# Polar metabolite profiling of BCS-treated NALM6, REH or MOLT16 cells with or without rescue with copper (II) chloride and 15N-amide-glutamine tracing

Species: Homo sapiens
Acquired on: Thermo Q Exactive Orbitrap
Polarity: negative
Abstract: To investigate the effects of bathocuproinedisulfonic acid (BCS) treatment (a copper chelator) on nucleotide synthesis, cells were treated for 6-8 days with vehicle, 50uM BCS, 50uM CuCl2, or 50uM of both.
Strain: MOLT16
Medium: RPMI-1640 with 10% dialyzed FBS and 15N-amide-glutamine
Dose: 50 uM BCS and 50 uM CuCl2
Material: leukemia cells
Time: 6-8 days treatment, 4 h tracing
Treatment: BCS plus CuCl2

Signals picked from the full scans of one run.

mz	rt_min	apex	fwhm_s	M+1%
99.009	9.26	5.3e6	6	-
111.010	9.26	2.6e6	6	-
394.966	9.28	4.1e7	3	-
367.052	9.28	1.3e7	2	14
373.039	9.28	7.7e6	8	27
331.072	9.28	3.9e6	19	-
174.018	9.29	8.2e7	6	15
173.011	9.29	5.6e6	6	-
135.032	9.29	4.9e6	18	-
359.041	9.34	6.8e7	3	14
358.045	9.34	1.5e7	3	-
375.036	9.34	6.2e6	3	-
253.002	9.34	4.3e6	3	-
176.023	9.34	3.0e6	9	-
234.991	9.34	2.6e6	5	-
175.026	9.36	3.0e9	7	7
197.988	9.36	2.2e7	13	-
127.005	9.36	1.7e7	13	-
153.998	9.36	1.1e7	15	-
213.983	9.36	3.3e6	7	-
351.059	9.39	1.0e8	4	15
394.966	9.39	7.1e7	5	14
257.982	9.39	2.9e7	3	13
306.985	9.39	9.5e6	13	14
147.031	9.39	4.8e6	7	-
99.009	9.39	4.5e6	9	-
169.993	9.39	2.5e6	6	-
115.005	9.41	1.3e8	12	5
101.025	9.41	6.5e6	9	-
260.992	9.41	2.6e6	4	-
261.074	9.43	3.9e6	3	8
113.026	9.46	1.4e7	9	-
83.014	9.46	3.2e6	6	-
182.010	9.51	2.6e6	15	-
138.021	9.51	2.6e6	13	-
394.964	9.53	3.1e7	6	-
277.057	9.53	2.5e6	4	15
375.038	9.55	5.8e6	5	14
306.986	9.61	4.3e6	7	-
175.018	9.61	2.8e6	4	-
257.982	9.63	2.1e7	3	14
174.018	9.63	7.8e6	6	-
169.993	9.63	3.4e6	6	-
138.988	9.63	3.4e6	6	-
152.990	9.63	3.3e6	6	-
146.047	9.66	4.5e7	10	5
128.037	9.66	1.2e7	12	6
175.018	9.66	3.5e6	12	-
175.034	9.66	2.9e6	13	-
367.053	9.67	1.8e7	4	-
385.063	9.67	4.4e6	4	-
94.981	9.68	1.1e7	7	-
99.009	9.68	3.7e6	10	-
111.010	9.68	3.6e6	7	5
182.011	9.68	3.4e6	46	-
101.025	9.68	3.1e6	7	-
96.970	9.68	2.9e6	6	-
129.021	9.70	2.0e7	9	6
87.009	9.73	6.7e6	4	-
138.021	9.75	6.6e6	13	5
209.031	9.75	5.4e6	10	6
257.982	9.75	4.6e6	3	16
135.032	9.75	3.8e6	15	-
351.058	9.75	3.6e6	6	-
394.966	9.77	3.8e7	6	17
367.053	9.77	1.9e7	6	14
375.038	9.77	6.1e6	5	13
385.064	9.77	5.3e6	6	17
306.986	9.77	4.2e6	5	12
331.073	9.77	3.7e6	5	13
359.044	9.77	3.5e6	5	13
277.057	9.77	3.1e6	5	10
174.042	9.78	4.0e6	12	-
197.988	9.88	3.4e7	40	7
153.998	9.88	3.1e7	13	6
132.032	9.88	1.9e7	12	4
75.009	9.88	5.9e6	6	-
135.032	9.88	3.1e6	6	-
503.056	9.90	3.5e7	4	21
304.062	9.90	1.9e7	4	9
435.079	9.90	6.6e6	6	17
375.038	9.90	5.6e6	6	-
306.986	9.90	4.2e6	4	13
506.059	9.90	4.1e6	6	19
171.008	9.97	3.0e6	12	-
503.056	10.00	3.2e7	3	20
367.052	10.00	2.0e7	3	12
391.033	10.00	1.2e7	3	15
409.044	10.00	1.2e7	3	13
375.038	10.00	1.0e7	3	13
385.063	10.00	8.6e6	3	14
435.079	10.00	8.2e6	3	17
395.969	10.00	5.9e6	3	-
306.986	10.00	4.7e6	3	11
506.059	10.00	3.8e6	3	14
135.032	10.00	3.7e6	6	-
111.010	10.00	3.7e6	6	-
115.005	10.00	3.6e6	16	-
427.054	10.00	3.4e6	3	15
390.037	10.00	3.3e6	3	-
